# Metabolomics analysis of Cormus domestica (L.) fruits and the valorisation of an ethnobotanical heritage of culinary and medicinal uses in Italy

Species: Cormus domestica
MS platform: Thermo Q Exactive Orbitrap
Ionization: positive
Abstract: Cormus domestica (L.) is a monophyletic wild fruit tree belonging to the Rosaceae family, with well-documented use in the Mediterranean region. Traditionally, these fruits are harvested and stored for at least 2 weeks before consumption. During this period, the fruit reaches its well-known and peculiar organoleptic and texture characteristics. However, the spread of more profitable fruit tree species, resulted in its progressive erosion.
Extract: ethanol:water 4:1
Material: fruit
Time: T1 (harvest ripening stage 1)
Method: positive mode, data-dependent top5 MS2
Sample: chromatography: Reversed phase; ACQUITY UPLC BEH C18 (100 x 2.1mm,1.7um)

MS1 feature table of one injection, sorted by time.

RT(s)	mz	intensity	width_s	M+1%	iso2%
587	283.1490	4.0e6	4	-	-
587	434.2560	2.6e6	3	-	-
587	107.0702	1.1e6	5	-	-
588	500.2952	4.8e6	2	-	-
588	478.2822	4.4e6	3	-	-
588	522.3085	3.8e6	2	-	-
588	544.3215	3.7e6	3	56	-
588	456.2690	3.1e6	3	52	-
588	519.8307	2.5e6	4	-	-
588	475.8044	2.2e6	3	-	-
588	141.9584	2.1e6	4	-	-
588	453.7914	2.0e6	3	-	-
588	224.0560	9.8e5	3	-	-
588	435.2716	7.4e5	3	-	-
588	495.3436	7.2e5	8	-	-
588	120.1017	5.1e5	53	-	-
588	253.2158	5.0e5	21	-	-
588	566.3347	3.1e6	3	57	-
588	287.2216	2.9e6	3	-	-
588	541.8438	2.2e6	3	-	-
588	588.3477	1.9e6	3	-	-
588	564.3586	1.3e6	3	-	-
588	217.0680	5.9e5	71	-	-
589	111.1167	4.9e6	3	-	-
589	304.2481	4.4e6	4	-	-
589	439.3392	1.1e6	3	-	-
589	300.2896	1.0e6	6	-	-
589	332.2793	9.6e5	3	-	-
590	277.2161	5.6e6	3	19	-
590	296.1912	3.6e6	4	-	-
590	313.2347	3.3e6	6	-	-
590	339.1906	2.5e6	3	-	-
590	493.3284	2.3e6	3	33	-
590	330.3364	1.9e6	3	-	-
590	393.2608	1.7e6	8	25	-
590	307.2608	8.8e5	6	-	-
590	209.1898	8.0e5	4	-	-
590	143.0701	7.9e5	3	-	-
590	471.3464	6.8e5	5	-	-
590	323.2556	6.4e5	6	-	-
